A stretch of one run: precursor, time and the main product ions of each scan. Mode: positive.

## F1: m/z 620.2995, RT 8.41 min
	620.2979 999
	178.2252 500
	52.0169 250
	91.9039 250
	133.9996 250
	171.8738 250
	173.0623 250
	193.0466 250
	204.0298 250
	225.1162 250
	304.6863 250
	325.1998 250
	332.1297 250
	342.8308 250
	347.9552 250
	369.1921 250
	407.8084 250
	411.0218 250
	412.9444 250
	458.0836 250
	470.9839 250
	498.8806 250
	504.7741 250
	534.3025 250
	535.2840 250
	546.1498 250
	592.6295 250
	601.9960 250

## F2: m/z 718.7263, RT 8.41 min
	718.7266 999
	620.3224 666
	71.0666 333
	101.0789 333
	125.9746 333
	133.0155 333
	142.8293 333
	157.2051 333
	169.1724 333
	202.9192 333
	257.0332 333
	327.0855 333
	338.8507 333
	361.0287 333
	366.0206 333
	370.6706 333
	372.0329 333
	376.1646 333
	438.2465 333
	448.9167 333
	530.0748 333
	534.1855 333
	536.1005 333
	596.3371 333
	617.0819 333
	624.5825 333
	684.7320 333
	708.9416 333

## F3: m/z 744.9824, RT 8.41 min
	605.0480 999
	718.7229 749
	507.2684 500
	508.0284 500
	719.0695 500
	72.0796 250
	104.0520 250
	105.1415 250
	192.2410 250
	199.0798 250
	201.1135 250
	214.1616 250
	215.1479 250
	223.9454 250
	255.1530 250
	260.0726 250
	275.1178 250
	297.1654 250
	298.1280 250
	355.0772 250
	359.2844 250
	361.0340 250
	373.1967 250
	394.1880 250
	469.0157 250
	490.0057 250
	498.7174 250
	499.8070 250

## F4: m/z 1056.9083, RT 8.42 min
	86.0089 999
	558.8677 999
	639.7197 999
	722.9980 999
	868.1668 999
	940.6913 999
	993.9508 999
	1012.6961 999
	1027.3013 999
	345.2002 500
	354.2250 500
	354.3996 500
	362.1725 500
	366.4133 500
	367.7057 500
	369.6837 500
	395.7688 500
	403.2068 500
	404.1923 500
	410.8309 500
	415.4986 500
	415.9370 500
	421.0516 500
	425.7855 500
	431.2723 500
	435.7375 500
	437.3408 500
	832.7014 500

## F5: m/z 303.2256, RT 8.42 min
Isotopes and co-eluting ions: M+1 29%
	54.9916 999
	54.0401 500
	57.8896 500
	70.0655 500
	72.0796 500
	115.9198 500
	116.0560 500
	140.0798 500
	153.0168 500
	159.0678 500
	189.8711 500
	224.9223 500
	231.0120 500
	239.1090 500
	247.1841 500
	249.9382 500
	262.7880 500
	269.2380 500
	287.6873 500
	301.6887 500
	213.1037 428
	213.9991 428
	215.1726 428
	215.9257 428
	216.0393 428
	219.9986 428
	221.7844 428
	221.9540 428

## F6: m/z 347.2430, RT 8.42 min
	84.0791 999
	130.0915 666
	136.0605 666
	157.0994 666
	173.1308 666
	276.9109 666
	55.0083 333
	62.9685 333
	70.0655 333
	72.0820 333
	79.0573 333
	98.9902 333
	115.0363 333
	129.0804 333
	140.0465 333
	141.0695 333
	144.1137 333
	147.1171 333
	156.1865 333
	161.8753 333
	175.1225 333
	200.7868 333
	214.1225 333
	232.1541 333
	275.9272 333
	295.1073 333
	308.6832 333
	341.2739 333

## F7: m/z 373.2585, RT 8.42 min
	373.2618 999
	343.2447 536
	100.0824 402
	58.0672 268
	84.0791 268
	123.0594 268
	158.0856 268
	184.0850 268
	228.1883 268
	245.1555 268
	49.9876 134
	60.0816 134
	70.0655 134
	76.8721 134
	97.0284 134
	113.1150 134
	121.9813 134
	124.9546 134
	130.0659 134
	134.1395 134
	135.0313 134
	136.0654 134
	138.0017 134
	156.0794 134
	157.1012 134
	158.9119 134
	186.9697 134
	208.9756 134

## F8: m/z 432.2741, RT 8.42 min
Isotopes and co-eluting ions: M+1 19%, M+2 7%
	432.2682 999
	175.1262 326
	129.1028 261
	60.0588 130
	84.0830 130
	120.0304 130
	258.1204 130
	373.2591 130
	414.2705 130
	415.2523 130
	100.0543 65
	102.0689 65
	132.1320 65
	150.0980 65
	152.0638 65
	169.1139 65
	177.9233 65
	182.8857 65
	184.0602 65
	189.1553 65
	203.0874 65
	249.1368 65
	255.2810 65
	274.9663 65
	275.1737 65
	277.0911 65
	286.2089 65
	297.1218 65

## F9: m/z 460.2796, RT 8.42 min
	432.2740 999
	67.9327 666
	129.1028 666
	157.1100 666
	175.1225 666
	177.1256 666
	304.1689 666
	309.2983 666
	418.0320 666
	442.2893 666
	147.1733 333
	159.8522 333
	170.8711 333
	176.1282 333
	182.0827 333
	184.0793 333
	185.0224 333
	190.0512 333
	191.9177 333
	192.0754 333
	192.8006 333
	207.0096 333
	220.7684 333
	223.1658 333
	226.1908 333
	231.1018 333
	232.1734 333
	232.8763 333

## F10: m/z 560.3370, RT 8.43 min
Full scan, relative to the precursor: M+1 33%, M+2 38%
	560.3338 999
	96.1210 174
	184.8199 174
	261.8411 174
	432.2302 174
	543.3093 174
	156.0619 87
	156.1953 87
	158.9296 87
	164.1577 87
	165.9271 87
	177.0283 87
	186.2000 87
	189.2210 87
	190.8678 87
	195.7959 87
	196.9302 87
	223.9622 87
	224.8232 87
	232.1734 87
	233.2560 87
	238.0605 87
	241.0885 87
	249.8116 87
	261.9821 87
	273.0169 87
	277.1121 87
	282.1931 87

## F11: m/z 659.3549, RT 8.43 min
	659.3614 999
	86.1001 161
	205.0992 108
	211.8459 108
	266.0835 108
	270.2328 108
	363.7897 108
	553.0225 108
	599.9805 108
	147.1103 54
	156.1742 54
	157.9355 54
	167.0695 54
	168.8855 54
	170.0436 54
	175.1243 54
	184.0450 54
	194.1553 54
	215.8741 54
	219.1073 54
	239.0699 54
	239.7919 54
	250.9880 54
	253.2082 54
	260.0975 54
	263.1002 54
	268.2773 54
	274.8801 54

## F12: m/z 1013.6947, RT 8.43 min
	993.9420 999
	1013.6937 999
	132.1094 666
	313.9126 666
	477.8897 666
	576.6790 666
	659.3578 666
	994.1591 666
	1009.9475 666
	1010.0905 666
	1010.2914 666
	1010.5014 666
	1010.6980 666
	204.1884 333
	206.1532 333
	208.0381 333
	209.0650 333
	258.0549 333
	264.0357 333
	268.7125 333
	271.2549 333
	279.8396 333
	284.2650 333
	285.3133 333
	296.2455 333
	508.8966 333
	510.2195 333
	514.7850 333

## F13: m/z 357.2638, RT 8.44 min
	357.2653 999
	84.0830 268
	72.0831 266
	70.0667 231
	142.0912 189
	229.1616 172
	124.0795 85
	242.1545 77
	152.0777 56
	298.1862 43
	101.1085 36
	170.0839 32
	224.1494 31
	129.1076 25
	168.0974 25
	207.1167 25
	270.1981 25
	179.1250 20
	184.0773 20
	60.0838 15
	97.0769 15
	155.1187 15
	173.1344 15
	209.1320 15
	228.1819 15
	243.9335 15
	280.1782 15
	295.1338 15

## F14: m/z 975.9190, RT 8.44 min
	357.2653 999
	72.0891 400
	86.0962 400
	147.1239 400
	157.1505 400
	161.0966 400
	164.9924 400
	167.9808 400
	204.0940 400
	226.9036 400
	315.8302 400
	361.0713 400
	368.2825 400
	462.8151 400
	471.8687 400
	483.4418 400
	513.2396 400
	546.0577 400
	568.3395 400
	601.2754 400
	615.5362 400
	643.8459 400
	695.7939 400
	698.8074 400
	702.9335 400
	704.1450 400
	755.0268 400
	768.7394 400

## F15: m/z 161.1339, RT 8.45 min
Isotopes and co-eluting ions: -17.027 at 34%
	84.0829 999
	72.0819 462
	98.0986 51
	67.0552 49
	56.0513 38
	70.0654 21

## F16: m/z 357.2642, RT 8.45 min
	357.2650 999
	142.0911 247
	84.0829 195
	229.1615 166
	70.0666 131
	72.0819 126
	124.0778 124
	242.1608 95
	152.0758 57
	170.0856 46
	179.1211 46
	207.1247 46
	270.1933 46
	298.1884 46
	101.1099 34
	129.1043 34
	226.1631 34
	58.0639 23
	60.0816 23
	112.0502 23
	113.0730 23
	127.1223 23
	130.0914 23
	156.1056 23
	164.0441 23
	168.0918 23
	169.1082 23
	173.1361 23

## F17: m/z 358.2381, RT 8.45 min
	184.0791 999
	175.1223 107
	86.0975 91
	125.0032 44
	70.0654 42
	109.0315 28
	98.9873 26
	72.0795 20
	84.0816 20
	142.0928 20
	230.1710 20
	341.1074 20

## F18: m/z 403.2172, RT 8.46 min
	258.1924 999
	332.1422 359
	403.2149 343
	187.1118 98
	359.2201 83
	357.2225 81
	72.0819 70
	184.0791 70
	288.1497 70
	349.1933 70
	385.2073 56
	85.0781 42
	156.1495 42
	185.0872 42
	262.1457 42
	290.1690 42
	296.1195 42
	104.1122 28
	157.1010 28
	218.1180 28
	221.0815 28
	252.0977 28
	263.1319 28
	280.1262 28
	305.0295 28
	315.2209 28
	341.2138 28
	341.8917 28

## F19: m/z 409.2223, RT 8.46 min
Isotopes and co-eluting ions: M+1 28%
	259.0716 999
	129.1394 666
	147.1187 666
	163.0772 666
	180.1061 666
	215.0920 666
	226.1145 666
	258.1946 666
	287.9445 666
	301.0808 666
	304.1049 666
	329.1242 666
	154.9926 333
	156.0512 333
	159.0535 333
	164.9400 333
	165.9559 333
	166.9277 333
	169.1667 333
	188.0280 333
	188.9986 333
	192.2077 333
	195.8921 333
	198.0993 333
	203.1754 333
	203.9052 333
	206.0561 333
	208.0906 333

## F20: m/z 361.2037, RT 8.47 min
	71.0701 999
	72.0843 999
	156.1583 999
	164.9309 999
	206.0662 999
	225.2636 999
	237.0985 999
	240.9290 999
	246.1332 999
	254.1234 999
	260.9275 999
	328.0619 999
	149.1061 523
	153.0044 523
	153.1557 523
	153.9987 523
	178.1237 523
	181.0750 523
	182.1109 523
	183.8180 523
	185.0681 523
	187.0907 523
	188.0646 523
	189.1184 523
	190.9084 523
	191.1026 523
	192.2155 523
	193.9809 523

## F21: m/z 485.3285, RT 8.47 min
	485.3251 999
	122.0790 246
	97.0311 149
	72.0867 98
	84.0816 98
	89.1082 98
	135.9063 98
	147.1101 98
	148.1210 98
	163.1131 98
	168.0554 98
	206.0581 98
	338.8995 98
	352.1672 98
	352.9905 98
	357.2624 98
	364.0280 98
	384.1048 98
	424.9938 98
	461.4341 98
	464.8578 98
	468.8052 98
	474.8066 98
	476.7686 98
	477.0724 98
	279.3200 51
	280.1733 51
	281.7256 51

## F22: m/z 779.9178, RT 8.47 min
	260.1177 999
	48.0561 655
	72.0903 655
	104.0491 655
	149.0752 655
	163.0646 655
	168.0044 655
	200.0345 655
	201.1273 655
	206.8578 655
	229.1274 655
	242.8524 655
	364.3444 655
	372.0081 655
	373.2099 655
	417.2245 655
	478.2826 655
	485.3065 655
	509.2608 655
	524.1536 655
	528.3834 655
	635.4182 655
	635.7264 655
	681.8549 655
	694.6225 655
	709.9591 655
	726.8569 655
	727.0994 655

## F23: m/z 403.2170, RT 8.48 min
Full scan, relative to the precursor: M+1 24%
	258.1881 999
	403.2125 370
	332.1425 286
	288.1499 144
	72.0808 113
	187.1120 92
	156.1514 87
	357.2229 67
	349.1805 63
	359.2311 61
	85.0782 49
	228.1798 42
	305.0298 42
	262.1459 34
	385.2132 34
	157.1047 25
	169.1047 25
	185.0874 25
	234.1175 25
	290.1669 25
	296.1125 25
	305.1967 25

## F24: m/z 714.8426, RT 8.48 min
	72.0808 999
	86.0988 606
	70.0667 500
	104.0563 400
	260.1179 386
	102.0576 353
	129.1044 280
	84.0469 273
	149.0788 186
	203.0714 186
	229.1298 186
	654.1895 186
	120.0843 140
	150.0825 140
	185.0932 140
	201.1275 140
	373.2075 140
	429.2842 140
	520.2777 140
	546.3403 140
	602.3753 140
	602.7030 140
	619.3532 140
	656.4091 140
	136.0818 93
	157.1029 93
	177.0601 93
	181.1073 93

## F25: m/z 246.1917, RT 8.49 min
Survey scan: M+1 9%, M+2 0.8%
	100.0782 999
	117.1060 696
	58.0661 226
	246.1886 124
	84.0830 92
	60.0816 67
	118.0890 52
	82.0668 45
	128.0749 37
	59.0739 34
	85.0549 34
	169.0993 23
	98.1001 21
	170.0839 20

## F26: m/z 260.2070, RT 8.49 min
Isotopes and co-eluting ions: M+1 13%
	100.0782 999
	84.0817 906
	144.1036 428
	98.9776 208
	72.0450 103
	171.1523 84
	117.1060 75
	246.1908 28
	58.0683 23
	112.1143 20

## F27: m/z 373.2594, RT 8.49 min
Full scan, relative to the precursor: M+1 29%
	373.2591 999
	343.2446 500
	100.0768 494
	158.0856 236
	245.1621 203
	88.0805 133
	70.0690 127
	123.0578 96
	58.0672 90
	84.0843 76
	314.1815 76
	244.1729 60
	128.0749 46
	136.0670 46
	140.0748 46
	144.1053 46
	156.0619 46
	228.1798 46
	60.0816 30
	72.0844 30
	129.1092 30
	137.0722 30
	147.1222 30
	168.0774 30
	175.1299 30
	178.8411 30
	185.0798 30
	215.1499 30

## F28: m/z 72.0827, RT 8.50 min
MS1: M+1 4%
	42.0369 999
	72.0820 666
	42.2860 333
	53.2249 333
	59.3583 333
	64.5282 333
	42.9484 285
	43.9247 285
	44.0636 285
	44.9128 285
	45.9996 285
	48.9301 285
	53.0139 285
	55.0573 285
	56.0534 285
	56.9917 285
	57.2849 285
	57.3998 285
	57.9409 285
	58.0447 285
	58.1518 285
	58.2869 285
	58.8387 285
	59.5859 285
	60.0402 285
	60.6932 285
	61.0924 285
	61.8416 285

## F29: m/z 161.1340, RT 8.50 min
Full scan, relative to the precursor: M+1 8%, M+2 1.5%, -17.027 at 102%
	72.0832 999
	84.0830 559

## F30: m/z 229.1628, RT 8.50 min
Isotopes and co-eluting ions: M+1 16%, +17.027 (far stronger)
	72.0820 999
	84.0843 553
	229.1638 86
	58.0661 64
	183.1518 64
	45.0457 21
	55.0395 21
	63.0622 21
	67.0564 21
	70.0702 21
	81.0591 21
	82.0656 21
	85.0419 21
	96.0825 21
	100.0880 21
	102.9326 21
	117.1075 21
	146.9177 21
	147.8304 21
	193.0837 21
	210.2269 21

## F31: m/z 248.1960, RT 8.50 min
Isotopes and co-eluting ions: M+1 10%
	100.0767 999
	117.1060 760
	101.0831 477
	118.1088 281
	119.1068 281
	84.0843 225
	58.0672 169
	102.0874 169
	248.1948 169
	43.0175 112
	56.0503 112
	59.0707 112
	60.0827 112
	72.0820 112
	86.1001 112
	124.0904 112
	130.0755 112
	136.0686 112
	137.0738 112
	220.0923 112
	102.8841 56
	108.0302 56
	111.0661 56
	113.0089 56
	119.8580 56
	120.0996 56
	121.1106 56
	129.0645 56

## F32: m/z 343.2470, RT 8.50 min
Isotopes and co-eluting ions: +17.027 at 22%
	58.0672 999
	266.0169 999
	343.2498 749
	70.0678 500
	72.0820 500
	84.0843 500
	97.0312 500
	100.0739 500
	109.1021 500
	128.0780 500
	136.0621 500
	234.0250 500
	47.0704 250
	66.9874 250
	70.9635 250
	101.0859 250
	122.9580 250
	129.0836 250
	134.9121 250
	135.0574 250
	144.0715 250
	154.0581 250
	154.9892 250
	155.8284 250
	156.0759 250
	169.1321 250
	175.1429 250
	180.9806 250

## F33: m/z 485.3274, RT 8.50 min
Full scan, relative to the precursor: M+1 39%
	97.0312 999
	127.1081 999
	289.0452 999
	339.2673 999
	386.8643 999
	122.0729 500
	124.0920 500
	126.0251 500
	126.9054 500
	130.0530 500
	132.0657 500
	147.1136 500
	204.2366 500
	204.9160 500
	212.1344 500
	217.8152 500
	222.0125 500
	224.1431 500
	229.1531 500
	234.8319 500
	236.1086 500
	245.2369 500
	247.9027 500
	260.7280 500
	280.1758 500
	291.0413 500
	291.9483 500
	293.0154 500

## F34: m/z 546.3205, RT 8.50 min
	546.3205 999
	485.3131 183
	529.2823 147
	246.1114 73
	326.0391 73
	391.3887 73
	417.2995 73
	418.2244 73
	437.4818 73
	486.3508 73
	152.0413 37
	175.9846 37
	177.9532 37
	182.0788 37
	184.0812 37
	196.1815 37
	196.7882 37
	203.0914 37
	204.2145 37
	209.2459 37
	213.0955 37
	217.2535 37
	243.0060 37
	253.9288 37
	278.9258 37
	283.9357 37
	305.0641 37
	306.8340 37

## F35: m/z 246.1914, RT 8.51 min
	100.0781 999
	117.1060 680
	58.0672 234
	246.1886 133
	84.0817 92
	60.0827 63
	118.0890 59
	82.0681 39
	128.0733 39
	85.0549 34
	98.0987 28
	169.1029 22

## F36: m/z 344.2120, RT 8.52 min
	184.0793 999
	98.9859 839
	100.0796 281
	117.1060 232
	88.0423 190
	327.0854 190
	246.1886 131
	174.9941 107
	86.0975 79
	175.1243 59
	125.0001 54
	58.0640 43
	84.0830 43
	70.0325 32
	80.9769 32
	89.0659 32
	123.0484 32
	127.0416 32
	128.0780 32
	170.0894 32
	229.1616 32
	251.0147 32
	45.0353 22
	85.0536 22
	87.0573 22
	94.0749 22
	100.9786 22
	104.1065 22

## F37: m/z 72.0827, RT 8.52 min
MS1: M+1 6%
	72.0808 999
	42.0342 749
	55.0531 500
	55.4836 500
	57.0575 500
	40.8868 250
	41.9158 250
	42.3647 250
	43.0415 250
	43.5659 250
	49.2955 250
	50.7897 250
	53.3501 250
	56.0492 250
	57.5010 250
	58.8581 250
	59.9162 250
	63.6865 250
	65.5755 250
	66.9828 250
	69.6215 250
	41.0604 214
	44.0141 214
	46.9616 214
	48.9222 214
	50.0741 214
	50.9822 214
	54.0143 214

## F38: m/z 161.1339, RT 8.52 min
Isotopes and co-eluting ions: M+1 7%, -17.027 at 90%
	72.0832 999
	84.0830 724

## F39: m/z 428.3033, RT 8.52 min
	136.0654 999
	84.0817 257
	72.0832 147
	428.3006 95
	348.0811 79
	97.0312 26

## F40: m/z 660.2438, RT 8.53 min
	70.0655 999
	129.1060 552
	84.0456 383
	72.0820 339
	86.0975 244
	102.0604 225
	187.1485 166
	260.1202 166
	56.0492 133
	104.0535 133
	136.0818 133
	120.0827 99
	186.1271 99
	300.1284 99
	373.2048 99
	101.0775 66
	129.9729 66
	139.0902 66
	143.1251 66
	145.0719 66
	149.0822 66
	215.1541 66
	229.1298 66
	243.1462 66
	256.9093 66
	311.1548 66
	341.1493 66
	357.1857 66

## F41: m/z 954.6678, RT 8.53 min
	726.9864 999
	181.1773 666
	302.0989 666
	402.1803 666
	407.3970 666
	528.1966 666
	548.5073 666
	582.3221 666
	591.1593 666
	598.8381 666
	642.6378 666
	702.1886 666
	726.7552 666
	726.8727 666
	727.0963 666
	728.1957 666
	731.7003 666
	805.7078 666
	885.9677 666
	933.8289 666
	941.4673 666
	951.6065 666
	951.9490 666
	952.1268 666

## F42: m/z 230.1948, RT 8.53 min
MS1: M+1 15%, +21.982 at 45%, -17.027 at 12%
	142.0896 999
	84.0843 425
	82.0719 212
	98.1001 212
	44.0505 106
	58.0383 106
	70.0655 106
	73.0289 106
	84.8800 106
	92.1236 106
	109.0874 106
	112.0890 106
	131.9753 106
	138.1173 106
	211.9134 106
	227.2806 106
	156.9761 91
	158.8251 91
	160.8649 91
	161.1984 91
	162.0435 91
	163.1294 91
	164.1307 91
	165.1803 91
	166.0393 91
	166.2114 91
	167.7988 91
	167.9900 91

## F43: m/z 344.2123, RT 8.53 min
	98.9874 999
	184.0774 640
	327.0906 192
	70.0290 128
	86.1041 128
	88.0410 128
	174.9998 128
	60.8916 64
	82.0694 64
	111.9194 64
	116.0742 64
	136.0703 64
	136.9077 64
	142.0879 64
	153.0741 64
	175.1281 64
	194.2160 64
	197.0643 64
	215.0304 64
	244.0038 64
	267.0242 64
	303.1379 64
	309.1328 64
	318.7693 64
	323.2942 64
	330.8989 64
	336.0677 64
	213.0483 55

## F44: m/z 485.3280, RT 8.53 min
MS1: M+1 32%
	485.3318 999
	70.0690 108
	72.0808 108
	98.9930 108
	122.0745 108
	280.1783 108
	339.2466 108
	424.9594 108
	40.0562 54
	80.0664 54
	84.0869 54
	102.1413 54
	105.9934 54
	137.9621 54
	174.9960 54
	184.0850 54
	185.9354 54
	224.1347 54
	225.8675 54
	226.2817 54
	241.1539 54
	266.0904 54
	270.1104 54
	291.6867 54
	305.9485 54
	335.8513 54
	354.8098 54
	357.2840 54

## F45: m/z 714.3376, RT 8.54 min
	72.0832 999
	260.1134 728
	70.0678 630
	86.0988 614
	373.1967 468
	653.9882 463
	104.0549 448
	102.0604 383
	84.0508 280
	129.1076 280
	654.1895 280
	185.1008 224
	229.1234 224
	602.3719 224
	682.9276 224
	201.1354 168
	203.0734 168
	485.3318 168
	546.5375 168
	602.6927 168
	619.3533 168
	682.6595 168
	101.0704 112
	136.0785 112
	183.1196 112
	187.1466 112
	211.1224 112
	243.0958 112

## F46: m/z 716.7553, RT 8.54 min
	260.1157 999
	70.0667 694
	104.0535 694
	654.0709 694
	86.0988 520
	102.0576 520
	72.0844 347
	84.0830 347
	120.0843 347
	129.1076 347
	149.0770 347
	162.8477 347
	214.1575 347
	243.0892 347
	261.1639 347
	373.2021 347
	374.1285 347
	546.3370 347
	546.5211 347
	602.6858 347
	609.0820 347
	635.3940 347
	654.1859 347
	665.9565 347
	682.3988 347
	682.6558 347
	682.9092 347
	683.1553 347

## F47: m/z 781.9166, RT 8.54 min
	260.1225 999
	373.2021 999
	716.6710 999
	729.0909 999
	86.0988 666
	104.0606 666
	120.0827 666
	215.1499 666
	339.9304 666
	468.3524 666
	593.6837 666
	682.6522 666
	716.8290 666
	726.6492 666
	212.0771 333
	223.0986 333
	229.1255 333
	230.0987 333
	262.1255 333
	263.1071 333
	271.0906 333
	287.1727 333
	291.2908 333
	295.7040 333
	300.3208 333
	317.3557 333
	329.1552 333
	395.1652 333

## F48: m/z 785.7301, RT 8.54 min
	781.8210 999
	782.0057 999
	70.0655 666
	120.0827 666
	493.5867 666
	600.1182 666
	91.9039 333
	162.8746 333
	192.8377 333
	207.1006 333
	234.0251 333
	236.0763 333
	260.1134 333
	261.0958 333
	294.2244 333
	325.1364 333
	375.9901 333
	399.2657 333
	404.3817 333
	404.7067 333
	407.9702 333
	441.2673 333
	617.2984 333
	620.5640 333
	623.6662 333
	634.8026 333
	682.9349 333
	686.3621 333

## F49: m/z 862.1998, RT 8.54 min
	781.7307 999
	491.5593 666
	672.9161 666
	724.9303 666
	785.5468 666
	785.7516 666
	785.9052 666
	835.7783 666
	84.0431 333
	149.0788 333
	155.9408 333
	175.0927 333
	189.9156 333
	260.1202 333
	261.9321 333
	287.0703 333
	312.7235 333
	391.0079 333
	454.8888 333
	458.4477 333
	478.5197 333
	483.5903 333
	502.2072 333
	508.8523 333
	686.9882 333
	719.4238 333
	741.8588 333
	772.2193 333

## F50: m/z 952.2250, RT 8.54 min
	862.1977 999
	862.0161 749
	949.5267 749
	949.7043 749
	624.2841 500
	664.4740 500
	781.7307 500
	781.8328 500
	785.7319 500
	838.5474 500
	852.1130 500
	862.4123 500
	926.0846 500
	935.0704 500
	949.2799 500
	949.8428 500
	950.5707 500

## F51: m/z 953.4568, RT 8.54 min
	187.1485 999
	953.4630 999
	84.0804 749
	70.0690 500
	72.0844 500
	86.1001 500
	129.1076 500
	191.0756 500
	260.1180 500
	261.1117 500
	503.2628 500
	540.2802 500
	579.2840 500
	662.9425 500
	761.4548 500
	776.2471 500
	878.4708 500
	925.8109 500
	943.5642 500
	280.3524 250
	282.9231 250
	285.1614 250
	438.9529 250
	517.2816 250
	518.2729 250
	519.9380 250
	674.9155 250
	676.9104 250

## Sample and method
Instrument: ABI Sciex 6600 TripleTOF
Preparation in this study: Cells extracted with acetonitrile:methanol:water 2:2:1 with labeled internal standards, homogenized, sonicated, dried, reconstituted in 50% acetonitrile; HILIC (BEH Amide) UPLC with TripleTOF 6600 IDA, positive mode.
Study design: Untargeted metabolomics of MCF-7 breast cancer cells comparing control cells with YEATS4 knockdown cells. The study tests how this histone crotonylation reader affects fatty acid metabolism. Pooled QC samples were also run.
Run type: pooled QC
Sample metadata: material: Breast cancer cells; sample source: MCF-7 cell; treatment: quality control
Study: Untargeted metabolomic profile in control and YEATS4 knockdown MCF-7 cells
